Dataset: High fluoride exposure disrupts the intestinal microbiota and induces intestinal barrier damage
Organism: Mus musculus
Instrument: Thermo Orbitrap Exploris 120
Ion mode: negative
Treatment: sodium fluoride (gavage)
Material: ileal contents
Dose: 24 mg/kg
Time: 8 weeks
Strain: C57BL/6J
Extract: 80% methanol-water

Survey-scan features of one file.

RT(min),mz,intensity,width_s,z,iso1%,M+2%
4.36,197.8075,1.3e6,6,-,-,-
4.36,440.2102,1.2e6,5,-,-,-
4.36,506.2751,1.1e6,4,-,-,-
4.36,195.8104,1.1e6,7,-,-,-
4.36,450.2851,7.8e5,2,-,-,-
4.36,369.1910,6.1e5,3,-,-,-
4.37,397.1858,2.5e6,2,1,30,-
4.37,558.3098,9.0e5,2,-,-,-
4.37,593.3430,5.8e5,3,-,-,-
4.37,625.3576,5.6e5,4,1,59,-
4.37,716.4004,5.2e5,3,1,54,-
4.37,367.1756,5.0e5,3,-,-,-
4.37,199.8045,6.5e5,5,-,-,-
4.37,269.1751,5.7e5,3,-,-,-
4.38,420.2414,3.4e6,4,1,22,-
4.38,345.2273,2.9e6,2,1,23,-
4.38,532.3022,2.9e6,7,-,-,-
4.38,547.3854,2.9e6,2,1,37,-
4.38,363.1932,1.4e6,3,1,29,28
4.38,417.1941,9.9e5,6,-,-,-
4.38,529.1370,9.2e5,2,-,-,-
4.38,431.1373,8.2e5,4,-,-,-
4.38,369.2273,5.6e5,5,-,-,-
4.38,525.2516,5.6e5,8,-,-,-
4.38,289.6168,5.4e5,6,-,-,-
4.38,427.1420,5.4e5,3,-,-,-
4.38,361.2009,5.3e5,2,-,-,-
4.38,511.7262,5.1e5,2,2,45,-
4.38,365.2323,2.8e6,2,1,21,-
4.38,703.3257,1.4e6,4,1,46,-
4.38,390.2121,1.1e6,3,-,-,-
4.38,813.4452,9.1e5,2,1,62,-
4.38,460.7285,7.6e5,4,2,62,-
4.38,751.4980,7.6e5,1,1,42,-
4.38,439.2824,5.7e5,2,-,-,-
4.38,540.2992,5.7e5,4,1,48,-
4.38,464.3010,1.3e6,3,-,-,-
4.38,354.1910,9.7e5,2,1,23,-
4.38,597.3268,6.7e5,3,1,41,-
4.38,523.1449,5.4e5,3,-,-,-
